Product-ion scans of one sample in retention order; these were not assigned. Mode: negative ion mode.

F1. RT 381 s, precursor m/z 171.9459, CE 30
171.9460 927
154.9464 391
144.0440 87
130.0861 198
127.0745 47
115.9193 999
111.0798 136
99.9243 440
74.0229 105

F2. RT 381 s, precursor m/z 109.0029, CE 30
109.0028 326
68.8883 63
66.0334 999

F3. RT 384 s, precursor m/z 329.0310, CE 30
329.0311 538
235.0392 78
124.0061 999
79.9556 69

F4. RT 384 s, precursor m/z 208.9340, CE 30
203.7868 800
97.4340 617
66.0333 999
55.2483 591

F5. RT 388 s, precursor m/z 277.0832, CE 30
190.0503 462
174.0555 999
147.0415 47
146.0802 43
146.0598 236
144.0443 44
130.0650 509
129.0652 75
121.0277 176
58.0279 70

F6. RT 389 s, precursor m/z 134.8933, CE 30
134.8934 999
107.0350 32
92.0239 634

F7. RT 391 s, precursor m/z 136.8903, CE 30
136.8904 922
109.0029 146
108.0438 44
94.0283 64
93.0439 129
93.0330 999
92.0487 47

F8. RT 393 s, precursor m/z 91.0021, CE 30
57.0079 999

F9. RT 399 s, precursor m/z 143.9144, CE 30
143.9144 170
100.9244 82
100.0753 43
99.9243 999

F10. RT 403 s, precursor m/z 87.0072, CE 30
87.0072 999
59.9838 36
59.0121 90

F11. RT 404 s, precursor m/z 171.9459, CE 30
171.9461 442
154.9465 154
130.0861 112
128.1066 66
115.9193 500
111.0798 43
99.9243 187
74.0232 999

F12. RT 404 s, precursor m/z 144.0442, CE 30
144.0444 315
101.0591 45
100.9244 130
100.0753 41
99.9243 999

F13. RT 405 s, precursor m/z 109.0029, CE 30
109.0026 684
67.0282 71
66.0334 999

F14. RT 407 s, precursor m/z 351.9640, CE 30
351.9645 999
322.9200 75
321.9173 933
320.9196 163

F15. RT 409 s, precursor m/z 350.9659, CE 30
350.9662 631
321.9173 999
320.9188 541
319.9167 546

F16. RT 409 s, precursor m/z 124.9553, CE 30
122.0232 47
98.0228 54
97.0280 44
96.0440 235
94.0284 999
82.0281 67
81.0328 193
80.0490 122
69.0329 66
66.0331 224

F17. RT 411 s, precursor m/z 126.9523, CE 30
98.0233 235
84.0439 618
83.0486 725
82.0282 999
56.9786 136
55.9918 138
55.0284 156
53.0016 132

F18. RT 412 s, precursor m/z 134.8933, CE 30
134.8934 999
107.0348 37
92.0239 848

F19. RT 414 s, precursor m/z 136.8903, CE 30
136.8905 980
109.0029 147
108.0440 46
94.0284 69
93.0441 172
93.0331 999
92.0491 74

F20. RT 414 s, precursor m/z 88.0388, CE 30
88.0389 999
80.9414 18
71.0124 236
59.0123 229
55.0119 17

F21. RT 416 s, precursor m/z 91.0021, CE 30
75.9192 999

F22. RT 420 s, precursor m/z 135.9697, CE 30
135.9697 483
109.0030 123
108.0439 87
99.9243 86
93.0441 107
93.0330 769
92.0490 95
92.0239 999
80.9635 55

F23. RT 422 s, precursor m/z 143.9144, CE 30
143.9144 190
100.9246 75
100.0753 41
99.9244 999

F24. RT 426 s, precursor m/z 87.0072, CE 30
87.0072 999
74.8899 24
61.0148 21
59.9835 22
59.0121 52
53.0428 23

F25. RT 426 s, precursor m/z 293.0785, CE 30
293.0793 307
234.0602 82
233.0567 999

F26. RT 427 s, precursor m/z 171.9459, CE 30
171.9460 999
154.9461 501
130.0860 239
128.1065 45
127.0746 42
116.9192 48
115.9194 995
111.0797 92
99.9244 421
74.0229 153

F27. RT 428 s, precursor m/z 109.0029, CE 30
109.0030 975
66.0333 999
65.9967 73

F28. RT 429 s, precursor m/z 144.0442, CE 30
144.0443 350
100.9244 113
100.0753 44
99.9243 999

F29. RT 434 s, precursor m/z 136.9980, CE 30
109.0030 187
108.0439 41
94.0282 87
93.0441 141
93.0331 999

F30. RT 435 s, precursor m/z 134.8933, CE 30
134.8934 999
107.0350 22
99.9244 22
92.0239 529

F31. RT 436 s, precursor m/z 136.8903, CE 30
136.8906 999
109.0030 131
108.0439 37
94.0282 43
93.0331 753
92.0493 53

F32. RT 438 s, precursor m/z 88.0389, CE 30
88.0389 999
71.0123 157
62.0802 16
60.9916 17
59.0123 180

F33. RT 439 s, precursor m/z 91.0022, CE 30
83.0903 999
63.9555 915

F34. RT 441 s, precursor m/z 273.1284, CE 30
255.8808 43
254.8718 41
242.1393 40
177.9021 723
117.9267 49
116.9272 999
99.9238 49
89.0228 469

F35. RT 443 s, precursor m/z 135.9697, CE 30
135.9698 639
109.0027 168
108.0439 72
99.9244 97
93.0441 121
93.0330 892
93.0273 119
92.0491 123
92.0240 999
80.9635 75

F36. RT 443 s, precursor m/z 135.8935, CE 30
135.8936 424
109.0029 93
108.0440 57
99.9242 77
93.0330 383
93.0271 75
92.0490 89
92.0239 999
65.0127 48

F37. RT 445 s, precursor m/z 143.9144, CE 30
143.9144 177
100.9244 76
100.0754 46
99.9244 999

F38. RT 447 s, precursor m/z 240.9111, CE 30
220.9918 99
218.8073 100
197.1328 135
164.8548 96
151.8992 110
100.0659 99
95.0005 555
87.0184 999
74.0230 112
50.9062 72

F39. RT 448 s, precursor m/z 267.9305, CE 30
61.9869 999

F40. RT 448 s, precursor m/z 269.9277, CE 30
61.9869 999

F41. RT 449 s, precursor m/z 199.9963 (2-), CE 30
320.0370 294
199.9960 576
183.0024 102
160.5188 111
160.0174 715
156.1018 144
155.1062 52
121.0282 205
79.9559 999

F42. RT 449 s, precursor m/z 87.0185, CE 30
87.0185 999
59.0120 215

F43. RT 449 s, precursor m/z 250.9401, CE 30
170.1556 43
135.8681 40
87.0185 999

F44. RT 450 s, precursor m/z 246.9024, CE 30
203.1436 759
167.0343 641
129.0907 891
128.0341 941
118.9020 430
99.9240 554
96.9971 650
87.0185 999
84.0436 538
73.0277 500

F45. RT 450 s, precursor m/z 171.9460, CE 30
171.9461 942
154.9462 278
130.0861 216
127.0749 100
116.9193 76
115.9194 999
111.0800 78
99.9243 413
93.0330 43
74.0229 126

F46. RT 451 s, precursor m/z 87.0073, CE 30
87.0072 999
78.0489 20
59.0120 89
54.9721 22

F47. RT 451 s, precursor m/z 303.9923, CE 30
241.9911 70
218.9751 87
174.0551 144
158.0598 510
156.9227 231
116.9269 376
115.9192 999
99.9244 751
72.9913 412
72.8999 61

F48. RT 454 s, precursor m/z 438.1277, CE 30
61.9868 999

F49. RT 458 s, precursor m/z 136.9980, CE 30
109.0030 194
99.9243 51
94.0282 101
93.0331 999
92.0489 52

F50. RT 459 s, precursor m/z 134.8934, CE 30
134.8935 999
92.0240 451

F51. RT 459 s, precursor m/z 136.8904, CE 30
136.8906 999
109.0030 127
99.9243 28
94.0283 45
93.0441 98
93.0331 645
92.0487 36

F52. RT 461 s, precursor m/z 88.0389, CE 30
88.0390 999
71.0124 190
60.9913 22
59.0124 193

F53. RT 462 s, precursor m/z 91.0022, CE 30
83.3438 999
67.1809 700
55.4550 703
53.4657 644
51.2972 828

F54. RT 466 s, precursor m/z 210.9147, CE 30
175.9064 525
167.0599 872
153.0545 999
124.0390 921
82.9610 468
50.0505 358

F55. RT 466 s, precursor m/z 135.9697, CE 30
135.9698 688
109.0031 196
108.0442 106
99.9243 88
94.0286 46
93.0331 877
92.0491 122
92.0239 999
80.9634 65
65.0128 50

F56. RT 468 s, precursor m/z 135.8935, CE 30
135.8937 518
109.0032 78
108.0440 96
99.9242 71
93.0440 60
93.0330 378
93.0272 86
92.0492 84
92.0239 999
65.0128 58

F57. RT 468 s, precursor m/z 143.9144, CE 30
143.9146 176
100.9246 82
100.0754 56
99.9244 999

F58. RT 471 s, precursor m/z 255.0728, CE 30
237.8701 999
232.0912 247
219.8456 353
219.0772 268
169.0863 278
162.0788 228
161.0769 214
111.9033 228
74.0231 431
69.0640 252

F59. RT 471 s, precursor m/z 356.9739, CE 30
286.1748 860
214.2068 947
116.9266 863
112.9835 985
95.1083 999
63.0631 640

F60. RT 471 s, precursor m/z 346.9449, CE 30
269.4761 408
185.8431 386
129.7094 441
97.9198 467
92.6726 999
79.8476 440
60.0856 469
50.8182 301

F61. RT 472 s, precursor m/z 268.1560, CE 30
268.1566 142
74.0232 999

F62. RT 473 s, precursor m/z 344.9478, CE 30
239.9693 430
115.1976 409
92.6730 999
77.2674 371
63.5195 442

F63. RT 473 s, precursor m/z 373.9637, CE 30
61.9868 999

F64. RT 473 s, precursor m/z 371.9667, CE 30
61.9868 999

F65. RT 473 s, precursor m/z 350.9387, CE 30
289.8482 103
284.3549 99
271.1113 111
116.9272 204
61.9868 999

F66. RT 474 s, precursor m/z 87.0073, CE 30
87.0074 999
67.9971 27
64.9161 24
59.9835 25
59.0121 55
55.0765 21

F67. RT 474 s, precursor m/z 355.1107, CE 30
315.9411 86
277.1235 999
146.0815 115
112.1397 79

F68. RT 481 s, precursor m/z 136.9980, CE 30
109.0030 229
95.0236 40
94.0282 103
93.0441 133
93.0331 999
92.0490 46

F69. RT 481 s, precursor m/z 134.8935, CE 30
134.8935 999
107.0348 15
99.9243 15
92.0240 363

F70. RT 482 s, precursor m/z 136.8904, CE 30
136.8906 999
109.0030 147
94.0284 42
93.0441 87
93.0331 593
92.0489 35

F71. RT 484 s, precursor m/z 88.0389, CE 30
88.0390 999
71.0124 163
60.9915 17
59.9837 15
59.0124 208

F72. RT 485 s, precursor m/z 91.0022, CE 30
57.9502 999

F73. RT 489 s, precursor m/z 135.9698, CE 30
135.9698 760
109.0032 177
108.0441 77
99.9246 102
93.0331 788
93.0274 109
92.0493 94
92.0240 999
65.0129 62

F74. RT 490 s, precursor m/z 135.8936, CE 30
135.8936 634
109.0030 131
108.0440 59
99.9243 74
93.0330 345
93.0272 83
92.0490 111
92.0240 999
80.9635 59

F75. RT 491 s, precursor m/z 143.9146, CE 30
143.9146 184
100.9246 90
100.0753 43
99.9245 999

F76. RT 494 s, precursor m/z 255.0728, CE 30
237.8705 999
237.0212 527
232.9803 497
232.9559 530
219.8466 718
117.9468 483
74.0230 812

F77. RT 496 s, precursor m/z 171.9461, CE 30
171.9463 874
154.9463 609
130.0862 320
127.1114 129
127.0748 63
115.9195 999
111.0797 131
110.0960 55
99.9245 424
74.0229 131

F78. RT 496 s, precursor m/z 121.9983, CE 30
95.0126 152
94.0284 999
61.9869 102

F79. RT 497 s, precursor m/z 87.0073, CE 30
87.0073 999
69.9850 22
59.9838 42
59.0122 56

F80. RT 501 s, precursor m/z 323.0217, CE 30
154.9464 999
149.2051 845
126.9131 699
114.4105 769
53.6239 631
53.3435 628
50.1420 504

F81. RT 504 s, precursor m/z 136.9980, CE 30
109.0030 276
99.9243 44
94.0285 102
93.0443 154
93.0332 999
92.0489 46
65.9969 50

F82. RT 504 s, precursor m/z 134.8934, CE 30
134.8935 999
107.0348 14
99.9245 17
92.0240 341

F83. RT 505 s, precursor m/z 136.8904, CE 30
136.8907 999
109.0030 116
108.0441 27
99.9241 22
94.0282 29
93.0332 497
92.0489 29

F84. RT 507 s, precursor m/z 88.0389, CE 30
88.0390 999
71.0124 173
59.0124 170

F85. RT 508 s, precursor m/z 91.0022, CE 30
68.0792 999

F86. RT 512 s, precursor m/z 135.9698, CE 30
135.9698 822
109.0031 210
108.0439 85
99.9245 96
93.0442 111
93.0331 864
93.0273 110
92.0491 137
92.0239 999
80.9634 79

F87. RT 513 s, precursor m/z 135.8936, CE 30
135.8936 629
109.0029 157
108.0441 52
99.9241 78
93.0441 52
93.0330 390
93.0271 71
92.0490 103
92.0240 999

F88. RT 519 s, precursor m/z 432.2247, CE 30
61.9869 999

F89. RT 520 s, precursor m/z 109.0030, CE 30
109.0030 999
88.0673 47
74.0250 49
66.0334 710
64.0049 71

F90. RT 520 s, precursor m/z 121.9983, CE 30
95.0125 126
94.0285 999
65.9968 68
61.9869 114

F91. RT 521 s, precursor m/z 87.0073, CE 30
87.0073 999
68.0938 22
59.9836 33
59.0120 101
50.0352 22

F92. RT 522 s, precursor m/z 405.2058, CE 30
370.2341 121
369.2288 999
351.2202 127
315.1977 90
307.1914 49
289.1826 61
245.1908 99
207.1023 138
61.9868 222

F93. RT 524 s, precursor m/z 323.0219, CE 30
154.9466 999
94.7899 581
53.6135 480

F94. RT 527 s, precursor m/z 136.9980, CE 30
109.0030 274
99.9243 47
94.0282 99
93.0332 999
92.0489 53

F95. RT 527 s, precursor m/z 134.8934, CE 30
134.8935 999
107.0348 12
99.9244 12
92.0240 238

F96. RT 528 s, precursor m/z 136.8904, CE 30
136.8906 999
109.0030 118
108.0440 22
99.9242 20
94.0286 28
93.0332 429
92.0490 21
65.9968 21

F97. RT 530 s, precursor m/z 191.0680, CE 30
191.0692 757
177.0146 76
176.0108 956
122.0347 136
120.0443 64
108.0190 124
102.9475 72
94.0395 83
68.0239 999

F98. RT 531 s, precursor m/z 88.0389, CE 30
88.0390 999
72.9916 17
71.0124 122
59.0123 181

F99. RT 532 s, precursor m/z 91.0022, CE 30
73.0536 951
68.0461 999

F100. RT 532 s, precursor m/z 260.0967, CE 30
260.0968 999
124.0061 667
79.9557 125

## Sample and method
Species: Mus musculus
Mass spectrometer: Thermo Q Exactive Orbitrap
Treatment: unilateral ischemia-reperfusion (UIR)
Method: negative mode
Time: day 21 after surgery
Strain: C57BL/6
Material: kidney
Sample: surgery: UIR
Title: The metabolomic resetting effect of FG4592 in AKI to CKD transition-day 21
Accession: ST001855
